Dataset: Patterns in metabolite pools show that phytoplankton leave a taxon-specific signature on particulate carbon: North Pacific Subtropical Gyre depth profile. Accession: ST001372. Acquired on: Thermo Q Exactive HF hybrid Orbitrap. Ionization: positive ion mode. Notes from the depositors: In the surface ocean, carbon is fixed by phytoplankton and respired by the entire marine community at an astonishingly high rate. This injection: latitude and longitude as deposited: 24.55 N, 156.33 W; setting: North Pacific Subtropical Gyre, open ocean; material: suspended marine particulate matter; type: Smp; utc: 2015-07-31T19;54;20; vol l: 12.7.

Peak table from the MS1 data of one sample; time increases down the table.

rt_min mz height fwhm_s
8.12 98.061 5.5e4 2
8.12 113.024 5.1e4 2
8.12 128.071 4.9e4 2
8.12 112.076 4.7e4 2
8.12 114.055 3.6e4 2
8.13 241.216 3.5e4 4
8.14 156.991 1.0e5 2
8.14 123.046 3.4e4 2
8.15 424.327 3.3e4 5
8.15 111.021 2.5e5 5
8.15 183.175 9.6e4 4
8.15 201.185 5.8e4 9
8.16 199.988 2.8e5 4
8.16 199.170 8.3e4 4
8.16 181.159 5.6e4 3
8.16 163.148 4.0e4 3
8.17 156.991 1.1e5 3
8.18 200.008 5.5e4 291
8.18 331.248 3.6e4 3
8.19 255.159 4.8e4 4
8.20 123.046 3.8e4 5
8.21 225.196 3.9e5 20
8.22 347.186 7.6e4 3
8.22 277.107 4.4e4 3
8.23 156.991 1.1e5 4
8.24 199.988 3.0e5 5
8.24 216.097 5.0e4 19
8.25 260.555 8.3e4 3
8.25 91.030 4.4e4 11
8.26 479.077 3.2e4 3
8.27 111.021 2.2e5 2
8.27 299.183 5.1e4 3
8.27 281.118 4.6e4 2
8.27 171.138 4.3e4 4
8.29 156.991 1.1e5 8
8.29 140.021 1.0e5 359
8.29 277.180 3.3e4 4
8.29 433.223 3.2e4 6
8.32 111.021 2.6e5 3
8.32 123.046 3.9e4 6
8.34 111.021 2.3e5 2
8.36 203.201 1.7e5 3
8.36 185.190 6.9e4 3
8.36 123.046 3.6e4 2
8.37 216.096 3.9e4 2
8.37 358.274 3.6e4 3
8.37 233.154 3.6e4 3
8.38 344.259 3.7e4 3
8.39 199.988 2.9e5 2
8.39 183.140 8.5e4 21
8.41 111.021 2.4e5 4
8.41 199.988 3.0e5 2
8.41 273.254 8.6e4 7
8.41 217.122 5.9e4 3
8.41 235.133 5.1e4 3
8.41 123.046 3.4e4 2
8.42 315.159 3.0e5 2
8.42 250.178 1.3e5 7
8.42 238.597 4.2e4 3
8.42 415.233 4.0e4 3
8.43 129.128 3.6e5 3
8.43 111.117 2.3e5 3
8.43 111.044 1.5e5 2
8.43 199.169 1.2e5 4
8.43 156.991 1.1e5 2
8.43 209.060 8.8e4 3
8.43 189.607 5.2e4 3
8.43 225.032 4.0e4 3
8.43 264.215 3.6e4 2
8.43 342.159 3.4e4 3
8.43 211.170 5.5e4 8
8.43 193.159 5.3e4 8
8.43 216.096 4.6e4 5
8.43 175.148 4.2e4 7
8.43 123.046 3.2e4 4
8.44 234.204 6.0e4 7
8.45 91.030 4.8e4 21
8.46 156.991 1.0e5 2
8.48 199.988 2.9e5 3
8.48 127.039 4.1e5 2
8.48 111.044 8.1e4 2
8.48 215.201 4.2e4 2
8.48 253.180 3.8e4 9
8.48 183.989 3.4e4 15
8.49 316.249 5.5e4 3
8.49 157.029 5.4e4 170
8.51 199.988 3.0e5 3
8.51 111.021 2.5e5 6
8.52 145.035 1.8e5 427
8.52 156.991 1.0e5 3
8.52 167.102 5.8e4 3
8.52 351.217 4.0e4 4
8.52 213.196 1.4e5 3
8.53 111.021 2.5e5 1
8.53 276.015 4.8e4 6
8.53 123.046 4.4e4 4
8.53 269.211 5.5e4 8
8.54 102.533 7.9e4 282
8.54 440.286 7.6e4 5
8.54 284.041 4.8e4 11
